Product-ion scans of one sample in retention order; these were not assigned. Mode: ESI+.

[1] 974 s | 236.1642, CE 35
<moz>150.9863 166.0052 221.1597</moz>
<I>95 999 38</I>

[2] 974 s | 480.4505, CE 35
<moz>298.1565 306.0614 331.1487 406.4622 434.3037 439.0607 444.0659 460.7953 461.7448 466.1280</moz>
<I>766 487 751 517 999 361 551 455 579 734</I>

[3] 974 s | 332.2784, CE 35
<moz>220.0567 251.0605 272.8967 285.9921 287.0739 290.7894 291.8004 297.1582 313.9780 315.0522</moz>
<I>58 51 169 64 63 477 51 61 999 175</I>

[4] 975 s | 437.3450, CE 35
<moz>347.0493 391.1054 391.9108 392.7366 396.0752 409.1897 418.7267</moz>
<I>34 107 999 36 36 48 52</I>

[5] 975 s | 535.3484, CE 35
<moz>267.0669 281.1906 298.8043 519.2501</moz>
<I>91 444 55 999</I>

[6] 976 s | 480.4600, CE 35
<moz>331.0941 336.0661 372.8648 401.0630 406.8940 418.6653 439.7338 461.8825 462.7784 464.5117</moz>
<I>131 132 95 84 134 75 295 999 102 749</I>

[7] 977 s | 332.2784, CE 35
<moz>218.1414 240.0327 249.2261 252.8033 255.9698 286.2556 290.8325 292.1812 296.9327 313.9606</moz>
<I>51 40 65 137 185 63 189 82 71 999</I>

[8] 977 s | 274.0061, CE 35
<moz>94.9955 133.0421 145.0570 149.1605 162.9965 185.0603 189.2214 217.2333 228.0281 255.1824</moz>
<I>192 251 133 999 143 119 578 362 358 923</I>

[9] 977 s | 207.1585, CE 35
<moz>89.0106 133.0118 145.0779 151.0867 160.9806 165.1180 189.1006 190.9844</moz>
<I>200 558 292 999 40 35 131 41</I>

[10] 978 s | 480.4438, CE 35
<moz>241.9564 310.0445 372.2260 381.1150 392.6930 402.0513 439.5047 445.0898 461.9522 471.1371</moz>
<I>190 198 126 159 291 182 332 586 999 158</I>

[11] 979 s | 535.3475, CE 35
<moz>267.0622 281.1669 516.9504 519.3103</moz>
<I>85 379 32 999</I>

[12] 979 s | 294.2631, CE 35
<moz>172.9472 247.7433 249.0991 252.9716 276.0775</moz>
<I>36 35 999 81 68</I>

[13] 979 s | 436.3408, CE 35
<moz>149.0787 304.9615 378.2393 391.3730 392.0874 395.9158 419.1119 419.9513 421.0326</moz>
<I>64 35 39 268 999 75 147 39 85</I>

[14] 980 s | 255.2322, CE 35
<moz>97.0779 122.9835 130.0728 135.0799 161.0681 196.0054 199.1566 210.8518 214.1293 237.1015</moz>
<I>45 43 275 80 45 86 77 43 52 999</I>

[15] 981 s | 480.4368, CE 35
<moz>267.8347 361.1520 364.8143 384.1882 392.0924 434.8399 438.7650 444.7202 449.2543 461.8585</moz>
<I>333 405 417 468 367 196 534 163 999 828</I>

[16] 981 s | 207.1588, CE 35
<moz>88.9717 132.9951 145.1138 151.0310 165.9777 189.1343 190.9781</moz>
<I>259 512 311 999 34 160 50</I>

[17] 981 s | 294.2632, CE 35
<moz>249.0936 252.8560 275.9919</moz>
<I>999 48 43</I>

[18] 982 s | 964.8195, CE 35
<moz>698.7803</moz>
<I>999</I>

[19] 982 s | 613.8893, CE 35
<moz>357.2372 358.1365 565.3878 572.9156 576.1998 583.9832 590.2077 597.1136</moz>
<I>362 115 321 165 249 539 152 999</I>

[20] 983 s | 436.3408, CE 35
<moz>390.9608</moz>
<I>999</I>

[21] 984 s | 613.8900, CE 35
<moz>373.1354 512.9767 526.3625 554.5726 567.7302 573.2985 578.7811 580.4485 596.0182 597.1517</moz>
<I>549 749 959 999 810 256 442 469 257 366</I>

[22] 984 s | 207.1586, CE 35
<moz>89.0245 100.8881 133.0174 145.0338 151.0732 189.1115 190.9048</moz>
<I>251 37 462 333 999 102 40</I>

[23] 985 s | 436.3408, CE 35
<moz>148.9691 278.8584 390.4450 391.1159</moz>
<I>47 39 292 999</I>

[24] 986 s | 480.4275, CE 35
<moz>263.7969 364.0204 383.9584 389.9962 406.7245 421.3993 434.0871 435.0737 461.5562 462.9604</moz>
<I>580 410 409 434 804 363 718 999 261 989</I>

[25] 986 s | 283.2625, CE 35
<moz>94.9367 109.0977 121.0788 135.0526 149.0676 177.1824 241.0396 247.2620 265.1820 267.1620</moz>
<I>160 205 122 175 184 80 139 589 999 122</I>

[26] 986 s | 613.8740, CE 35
<moz>269.9002 359.3035 467.4021 468.0111 516.0445 552.7542 556.6368 596.1458</moz>
<I>435 891 626 981 768 999 402 750</I>

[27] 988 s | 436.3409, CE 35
<moz>149.0361 390.9877</moz>
<I>33 999</I>

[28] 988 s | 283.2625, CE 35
<moz>94.9761 109.0136 121.0720 123.0754 134.9805 149.0027 241.0706 247.2427 265.1608 267.0695</moz>
<I>176 102 89 67 179 223 110 418 999 124</I>

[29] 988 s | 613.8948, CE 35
<moz>221.0704 567.9367 596.2098 604.8550</moz>
<I>564 999 498 598</I>

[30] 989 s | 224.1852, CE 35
<moz>178.0253 182.8879 200.8706 206.0317 207.1136 208.0065</moz>
<I>44 756 61 76 999 401</I>

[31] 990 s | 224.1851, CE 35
<moz>177.8465 182.8828 196.0762 200.9299 206.0435 207.0995 208.0674 210.0754</moz>
<I>61 790 31 69 120 999 337 31</I>

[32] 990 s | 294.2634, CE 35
<moz>248.9741 252.8979 276.0858</moz>
<I>999 46 52</I>

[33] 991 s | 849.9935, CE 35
<moz>813.5539 814.7791</moz>
<I>999 259</I>

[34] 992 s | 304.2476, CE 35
<moz>199.0454 218.8889 262.9119 263.9768 280.7866 286.1104 286.8482</moz>
<I>72 31 999 55 257 411 784</I>

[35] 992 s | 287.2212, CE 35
<moz>163.1797 173.0441 174.9371 198.9898 224.8687 245.1019 246.1504 258.7817 269.1402 270.9190</moz>
<I>162 189 444 191 681 168 143 200 999 387</I>

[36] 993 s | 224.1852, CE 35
<moz>178.0410 182.8927 200.8844 205.8756 207.1193 208.0242</moz>
<I>80 722 58 57 999 296</I>

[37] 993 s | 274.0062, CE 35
<moz>109.0471 149.1404 150.1526 163.1138 177.0398 189.0175 203.2044 228.1474 233.0369 256.2991</moz>
<I>265 999 210 472 444 225 473 232 435 367</I>

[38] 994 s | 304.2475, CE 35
<moz>199.0003 258.0006 258.9399 262.9486 281.0238 286.2155 286.8588</moz>
<I>160 59 36 207 42 217 999</I>

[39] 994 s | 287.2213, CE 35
<moz>110.8743 175.0038 187.0123 189.0482 222.8100 224.9510 245.8873 258.8031 269.1411 270.0220</moz>
<I>278 731 157 182 478 509 282 186 999 181</I>

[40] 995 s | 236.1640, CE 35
<moz>151.0949 165.9937 221.1104</moz>
<I>99 999 38</I>

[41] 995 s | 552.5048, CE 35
<moz>454.7388 478.8568 492.9183 494.1708 495.0851 506.4884 534.0456</moz>
<I>685 265 198 118 465 819 999</I>

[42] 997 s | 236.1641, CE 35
<moz>151.1101 165.9896 221.1908</moz>
<I>82 999 40</I>

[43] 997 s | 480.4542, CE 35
<moz>308.1105 325.0283 330.9909 352.0555 382.0086 402.2851 418.9239 420.6761 462.8173 468.1051</moz>
<I>191 191 228 411 277 191 441 303 999 166</I>

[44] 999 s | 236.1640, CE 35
<moz>150.9748 166.0096 221.1335</moz>
<I>88 999 32</I>

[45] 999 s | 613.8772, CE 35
<moz>523.8743 590.7206 595.3853 596.0181</moz>
<I>294 999 688 224</I>

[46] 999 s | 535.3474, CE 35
<moz>267.1365 281.1581 519.2460</moz>
<I>166 422 999</I>

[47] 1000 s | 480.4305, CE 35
<moz>331.0375 383.0081 421.1634 434.1670 435.2382 438.8221 451.8855 460.5114 462.2230 463.1953</moz>
<I>647 875 276 496 885 452 750 471 999 770</I>

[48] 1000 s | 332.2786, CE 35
<moz>237.2535 251.1476 254.0573 255.9672 286.2914 290.9480 292.0396 304.1339 313.8264 314.6880</moz>
<I>89 107 98 115 91 128 82 95 999 337</I>

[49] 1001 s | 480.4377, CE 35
<moz>207.8484 266.9858 300.0991 310.7706 391.1577 403.9362 420.7732 434.1423 443.6777 461.9024</moz>
<I>330 428 209 453 794 282 526 692 552 999</I>

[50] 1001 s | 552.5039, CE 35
<moz>283.3458 478.4093 493.0628 496.7874 505.5804 517.0393 523.6674 534.1950 536.2719 536.8980</moz>
<I>241 247 299 260 999 468 935 260 318 682</I>

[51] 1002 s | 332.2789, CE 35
<moz>113.9411 249.9150 251.1876 255.7621 273.0675 286.2753 289.1580 291.0373 314.0220 314.9291</moz>
<I>119 163 94 109 193 452 102 671 999 158</I>

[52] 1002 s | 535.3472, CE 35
<moz>267.1230 281.0936 519.2399</moz>
<I>88 363 999</I>

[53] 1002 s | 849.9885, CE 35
<moz>849.7151</moz>
<I>999</I>

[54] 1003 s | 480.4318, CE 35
<moz>145.0646 195.2443 371.0241 382.2456 394.1596 442.9548 451.2146 461.9386 462.9243 464.5475</moz>
<I>190 548 314 262 371 476 673 999 870 189</I>

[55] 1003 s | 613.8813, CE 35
<moz>268.2590 358.1697 359.1381 447.9128 559.5338 597.1103</moz>
<I>804 999 430 229 229 999</I>

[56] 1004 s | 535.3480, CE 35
<moz>266.9971 281.0698 519.1973</moz>
<I>161 376 999</I>

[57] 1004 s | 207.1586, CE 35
<moz>88.9314 118.9281 133.0266 145.0852 151.0370 161.0334 165.0891 189.0443 190.8735</moz>
<I>244 33 609 307 999 35 30 157 44</I>

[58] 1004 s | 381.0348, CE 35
<moz>234.9379 251.1978 321.8446 335.1397 337.0064 339.7713 348.8695 363.0070 364.1492 367.1218</moz>
<I>535 264 717 580 630 970 407 999 277 676</I>

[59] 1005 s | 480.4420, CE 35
<moz>373.2209 388.9284 400.8376 421.1107 435.9019 438.8549 444.1508 461.9572 463.0925</moz>
<I>272 598 210 450 410 798 534 999 729</I>

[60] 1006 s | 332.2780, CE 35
<moz>252.9437 272.9989 285.7569 286.8239 289.0186 290.1057 300.0153 311.2106 313.6753 314.7584</moz>
<I>200 378 217 227 410 252 305 217 999 860</I>

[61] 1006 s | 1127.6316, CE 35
<moz>1071.7019</moz>
<I>999</I>

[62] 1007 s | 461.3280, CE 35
<moz>177.1333 191.0162 193.0050 207.0465 208.9763 224.9220</moz>
<I>80 133 999 940 174 122</I>

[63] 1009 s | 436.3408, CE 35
<moz>148.8108 390.4302 391.0570</moz>
<I>47 184 999</I>

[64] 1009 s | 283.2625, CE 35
<moz>94.9942 108.9494 120.9998 135.0902 149.0743 165.1458 241.0902 247.2817 265.2108 267.1183</moz>
<I>128 122 120 163 155 81 106 507 999 130</I>

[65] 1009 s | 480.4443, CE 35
<moz>305.8612 350.2423 365.1872 390.1029 438.7771 462.1197 464.0262</moz>
<I>999 733 440 334 360 679 544</I>

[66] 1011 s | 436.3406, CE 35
<moz>148.9645 278.8095 390.4519 391.0856</moz>
<I>40 39 142 999</I>

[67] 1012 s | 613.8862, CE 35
<moz>358.0342 492.9728 573.1564 576.0485</moz>
<I>844 441 999 369</I>

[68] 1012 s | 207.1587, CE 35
<moz>88.9302 122.9832 133.0464 145.0213 151.0218 189.0465 191.0509</moz>
<I>179 33 537 306 999 108 36</I>

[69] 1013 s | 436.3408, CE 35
<moz>149.1283 390.9389</moz>
<I>43 999</I>

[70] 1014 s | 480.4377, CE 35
<moz>266.8050 303.2056 355.1368 388.1868 409.2552 433.6604 451.2303 461.0290 461.9504 462.7193</moz>
<I>185 568 320 186 173 826 186 293 999 224</I>

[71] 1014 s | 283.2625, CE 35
<moz>95.0482 96.8590 109.0643 121.0251 135.0450 149.0154 241.1378 247.2516 265.2090 266.9407</moz>
<I>172 70 156 75 134 97 72 538 999 160</I>

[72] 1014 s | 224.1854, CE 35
<moz>177.9650 182.9129 200.9383 206.0618 207.0458 208.0840</moz>
<I>51 651 44 62 999 337</I>

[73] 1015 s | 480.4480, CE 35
<moz>341.0106 383.1030 391.3070 401.2523 434.9571 439.3962 445.2243 462.3162 463.1260</moz>
<I>149 160 292 611 97 413 302 999 559</I>

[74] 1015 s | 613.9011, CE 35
<moz>271.0123 581.5852</moz>
<I>249 999</I>

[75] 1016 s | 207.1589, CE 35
<moz>88.9613 106.9902 133.0708 145.0127 151.0698 165.9286 189.0972 191.0210</moz>
<I>203 38 423 338 999 33 143 37</I>

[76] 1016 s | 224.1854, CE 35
<moz>177.8681 183.0117 206.0399 207.0753 208.0908</moz>
<I>57 577 80 999 297</I>

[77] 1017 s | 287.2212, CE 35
<moz>110.9535 175.0095 186.9883 199.0355 223.0240 224.9941 250.9671 269.0335 270.0126 270.9774</moz>
<I>152 473 250 467 178 878 205 999 256 320</I>

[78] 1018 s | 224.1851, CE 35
<moz>178.0063 182.9064 200.7616 206.0545 207.0475 208.0357 210.0071</moz>
<I>64 702 31 81 999 429 58</I>

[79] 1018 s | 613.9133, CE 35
<moz>358.0148 550.8140 568.2507 582.7072 595.7702 604.4605</moz>
<I>267 267 999 212 612 886</I>

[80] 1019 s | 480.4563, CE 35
<moz>391.7691 420.7364 434.2445 435.3134 439.2329 441.8391 460.7809 461.8432 463.0564</moz>
<I>112 301 94 158 150 212 292 999 521</I>

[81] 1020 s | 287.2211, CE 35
<moz>94.9574 159.0403 174.8227 187.0087 198.9789 203.0196 222.9184 224.9946 245.2239 269.3022</moz>
<I>183 280 446 245 420 152 218 948 220 999</I>

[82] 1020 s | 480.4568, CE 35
<moz>372.9425 394.9673 421.0238 433.7982 439.6709 450.8246 461.8020 462.9066 463.5319</moz>
<I>213 144 897 207 275 465 476 999 166</I>

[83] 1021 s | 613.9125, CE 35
<moz>267.1168 567.6261 588.7670</moz>
<I>236 511 999</I>

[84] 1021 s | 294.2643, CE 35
<moz>249.0055 252.7980 275.9455 276.9800</moz>
<I>999 59 68 49</I>

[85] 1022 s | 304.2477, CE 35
<moz>199.0676 258.0802 262.8177 286.1868 286.9037</moz>
<I>123 40 157 494 999</I>

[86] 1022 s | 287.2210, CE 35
<moz>133.0503 159.1799 174.9917 199.0859 213.1619 214.9723 225.0232 269.0850 269.9670 271.0472</moz>
<I>313 209 883 413 234 206 969 999 235 537</I>

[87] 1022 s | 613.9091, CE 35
<moz>375.0670 523.1934 596.1467 597.3026</moz>
<I>918 315 787 999</I>

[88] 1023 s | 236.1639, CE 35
<moz>151.0198 165.9780 221.1393</moz>
<I>92 999 39</I>

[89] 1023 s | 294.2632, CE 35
<moz>249.0883 252.7587 275.9780</moz>
<I>999 39 45</I>

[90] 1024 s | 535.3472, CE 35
<moz>265.1227 267.0528 281.1477 298.7130 519.3165</moz>
<I>33 131 434 43 999</I>

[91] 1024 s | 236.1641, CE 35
<moz>150.9528 165.9925 221.0988</moz>
<I>81 999 36</I>

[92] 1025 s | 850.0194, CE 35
<moz>790.9891 803.7100 813.7977</moz>
<I>419 955 999</I>

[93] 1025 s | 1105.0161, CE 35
<moz>1033.6368</moz>
<I>999</I>

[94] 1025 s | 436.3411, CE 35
<moz>149.0870 391.3999 392.0957 395.9732 418.8616</moz>
<I>50 201 999 57 47</I>

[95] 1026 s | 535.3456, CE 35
<moz>266.9475 281.1208 298.8620 487.9404 519.2291</moz>
<I>117 453 46 31 999</I>

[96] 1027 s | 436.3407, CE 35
<moz>377.9256 390.8055 392.1065 419.0708 420.0392</moz>
<I>45 42 999 38 38</I>

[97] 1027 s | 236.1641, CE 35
<moz>151.0600 166.0496 221.1058</moz>
<I>90 999 42</I>

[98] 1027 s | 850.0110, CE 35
<moz>733.8163 759.4901 831.9250</moz>
<I>471 999 578</I>

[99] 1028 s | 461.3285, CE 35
<moz>189.1340 191.0954 193.0813 207.0519 209.0305 224.9452</moz>
<I>73 106 999 723 208 159</I>

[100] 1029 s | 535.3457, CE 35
<moz>267.1526 281.0349 519.2852</moz>
<I>125 332 999</I>

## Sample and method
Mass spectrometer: LTQ-FT (Thermo Fisher Scientific)
Sample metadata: a blank or control run
Project: LC-MS analysis of parsley
